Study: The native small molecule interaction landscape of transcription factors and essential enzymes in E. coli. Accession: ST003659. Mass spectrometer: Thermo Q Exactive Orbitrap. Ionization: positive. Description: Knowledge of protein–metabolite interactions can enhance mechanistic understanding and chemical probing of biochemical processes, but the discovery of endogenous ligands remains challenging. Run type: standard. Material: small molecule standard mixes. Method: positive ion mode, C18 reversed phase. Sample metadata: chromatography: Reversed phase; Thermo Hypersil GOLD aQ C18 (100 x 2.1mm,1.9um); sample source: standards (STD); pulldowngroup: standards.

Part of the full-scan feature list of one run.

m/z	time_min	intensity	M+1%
246.931	0.53	7.6e6	3
273.962	0.53	3.0e6	6
244.979	0.53	2.0e6	-
299.007	0.53	1.7e6	-
322.993	0.53	1.6e6	-
168.917	0.53	1.5e6	-
301.957	0.53	1.4e6	8
264.967	0.53	1.3e6	-
210.954	0.53	8.5e5	-
245.968	0.53	8.3e5	-
262.989	0.53	8.3e5	-
167.487	0.53	7.2e5	-
223.943	0.53	6.9e5	-
212.955	0.53	5.7e5	-
305.025	0.53	5.2e5	-
174.495	0.53	5.1e5	-
170.914	0.53	4.9e5	-
244.936	0.53	4.9e5	-
347.060	0.53	4.6e5	-
218.013	0.53	4.5e5	-
186.928	0.53	4.0e5	-
293.074	0.53	3.9e5	-
217.014	0.54	3.8e7	4
153.010	0.54	8.4e6	-
297.963	0.54	4.3e6	-
287.978	0.54	4.2e6	8
245.009	0.54	3.6e6	5
150.951	0.54	3.2e6	-
269.968	0.54	2.6e6	-
260.956	0.54	2.5e6	4
294.991	0.54	2.1e6	5
228.965	0.54	2.0e6	-
283.983	0.54	1.6e6	-
154.008	0.54	1.3e6	-
225.010	0.54	1.3e6	-
231.030	0.54	1.2e6	-
273.004	0.54	1.2e6	7
213.963	0.54	1.1e6	11
212.934	0.54	1.0e6	-
167.954	0.54	7.9e5	-
219.949	0.54	7.6e5	26
252.965	0.54	6.6e5	-
197.947	0.54	6.1e5	-
259.983	0.54	6.0e5	-
298.962	0.54	5.2e5	-
218.957	0.54	4.8e5	-
164.967	0.54	4.7e5	-
264.585	0.54	4.3e5	-
263.954	0.54	4.0e5	-
299.959	0.54	3.9e5	-
354.958	0.54	3.9e5	-
256.960	0.56	1.5e8	4
254.964	0.56	9.3e6	-
198.076	0.56	1.2e6	-
212.970	0.56	1.2e6	-
325.981	0.56	9.6e5	-
314.984	0.56	7.5e5	-
268.979	0.56	7.0e5	-
319.001	0.56	5.2e5	-
387.903	0.56	5.0e5	-
275.039	0.56	4.8e5	-
247.967	0.56	4.3e5	-
240.987	0.57	5.6e6	5
256.104	0.57	5.2e6	-
400.895	0.57	1.3e6	-
152.057	0.57	9.3e5	-
356.028	0.57	8.4e5	-
434.042	0.57	8.3e5	-
192.962	0.57	3.8e5	-
402.890	0.59	9.4e6	12
284.930	0.59	6.9e6	4
374.895	0.59	1.5e6	9
179.946	0.59	1.0e6	-
296.881	0.59	8.5e5	-
205.970	0.59	7.9e5	-
312.925	0.59	6.9e5	-
441.803	0.59	6.3e5	14
177.949	0.59	5.6e5	-
282.935	0.59	4.6e5	-
401.893	0.59	4.1e5	-
178.946	0.60	4.3e7	3
156.102	0.60	1.1e7	9
324.876	0.60	1.1e7	7
209.964	0.60	3.0e6	-
176.951	0.60	2.8e6	-
342.886	0.60	1.7e6	8
237.960	0.60	9.5e5	-
298.946	0.60	7.5e5	-
308.904	0.60	7.1e5	-
313.884	0.60	6.9e5	-
219.017	0.60	4.4e5	-
166.995	0.62	3.8e6	3
162.974	0.62	2.5e6	-
194.990	0.62	1.7e6	5
322.880	0.62	1.3e6	-
412.850	0.62	8.4e5	12
194.961	0.62	5.9e5	-
206.917	0.62	4.3e5	-
362.908	0.62	4.3e5	-
196.957	0.63	9.4e6	3
171.027	0.63	1.3e6	4
180.984	0.63	5.6e5	-
314.984	0.65	9.1e5	-
268.979	0.65	8.3e5	-
210.972	0.65	7.8e5	-
185.006	0.65	6.4e5	-
157.011	0.65	5.5e5	-
286.989	0.65	5.3e5	-
414.909	0.65	4.7e5	-
236.970	0.66	9.7e5	-
254.981	0.66	6.8e5	-
208.976	0.66	6.0e5	-
175.108	0.71	7.7e6	8
157.097	0.71	3.8e5	-
174.055	0.74	3.4e7	11
246.862	0.74	1.8e6	-
334.836	0.74	6.4e5	7
284.894	0.74	4.2e5	-
257.970	0.77	5.7e5	-
239.959	0.77	5.1e5	-
191.972	0.82	1.0e6	-
236.176	0.87	4.3e7	14
163.087	0.87	7.0e6	11
264.873	0.87	4.8e6	5
208.883	0.87	5.3e5	-
237.173	0.87	4.8e5	-
262.878	0.89	6.3e5	-
238.943	1.00	1.2e6	-
203.016	1.00	4.7e5	-
352.847	1.04	7.6e5	8
368.891	1.12	4.3e5	-
224.927	1.14	2.3e6	-
252.922	1.16	3.9e5	-
397.897	1.21	1.0e6	10
297.972	1.21	6.5e5	6
230.995	1.25	2.1e6	6
249.006	1.25	5.4e5	-
263.004	1.25	4.0e5	-
189.001	1.28	4.7e5	-
152.071	1.30	5.6e5	10
267.896	1.30	4.1e5	-
304.038	1.37	9.4e5	12
204.113	1.38	7.8e6	12
187.087	1.38	5.0e6	12
159.092	1.38	2.7e6	11
507.144	1.38	9.8e5	27
302.905	1.38	4.7e5	-
170.060	1.38	4.6e5	11
497.115	1.38	4.4e5	27
267.170	1.40	5.1e7	15
225.123	1.40	4.5e5	-
253.123	1.43	2.3e7	10
315.044	1.43	6.9e6	10
307.042	1.43	4.2e6	10
159.070	1.43	5.0e5	-
254.120	1.43	4.5e5	-
343.019	1.45	1.0e6	10
276.983	1.47	1.5e6	9
262.967	1.47	5.0e5	-
154.050	1.53	1.5e6	9
218.129	1.66	2.2e6	12
329.900	1.68	5.4e5	11
215.996	1.68	4.5e5	-
230.055	1.74	2.7e7	6
171.007	1.74	9.8e5	6
231.052	1.74	7.1e5	-
281.912	1.74	6.7e5	-
188.071	1.76	1.3e7	12
205.097	1.76	6.4e6	12
170.060	1.76	5.6e5	12
223.108	1.78	7.6e6	12
166.086	1.78	1.3e6	9
177.102	1.78	7.5e5	11
282.884	2.05	2.5e6	-
225.087	2.08	4.5e5	11
512.086	2.10	3.9e6	24
475.193	2.10	8.8e5	22
349.071	2.10	8.1e5	14
214.063	2.14	6.3e6	11
197.037	2.14	5.7e5	11
196.053	2.14	3.9e5	10
209.985	2.35	1.3e6	8
224.001	2.35	1.0e6	9
355.915	2.35	4.1e5	-
331.078	2.37	7.2e5	13
182.547	2.42	5.5e5	-
160.953	2.42	5.0e5	-
285.159	2.44	1.3e8	18
295.180	2.44	1.1e8	21
246.862	2.44	1.8e6	3
255.149	2.44	9.2e5	18
198.529	2.44	5.9e5	-
345.093	2.45	3.1e6	14
220.133	2.50	8.0e6	14
181.043	2.54	4.0e5	-
337.212	2.69	2.8e8	19
246.862	2.69	1.5e6	4
319.201	2.69	1.2e6	17
377.065	2.71	9.2e5	16
381.218	2.71	4.2e5	24
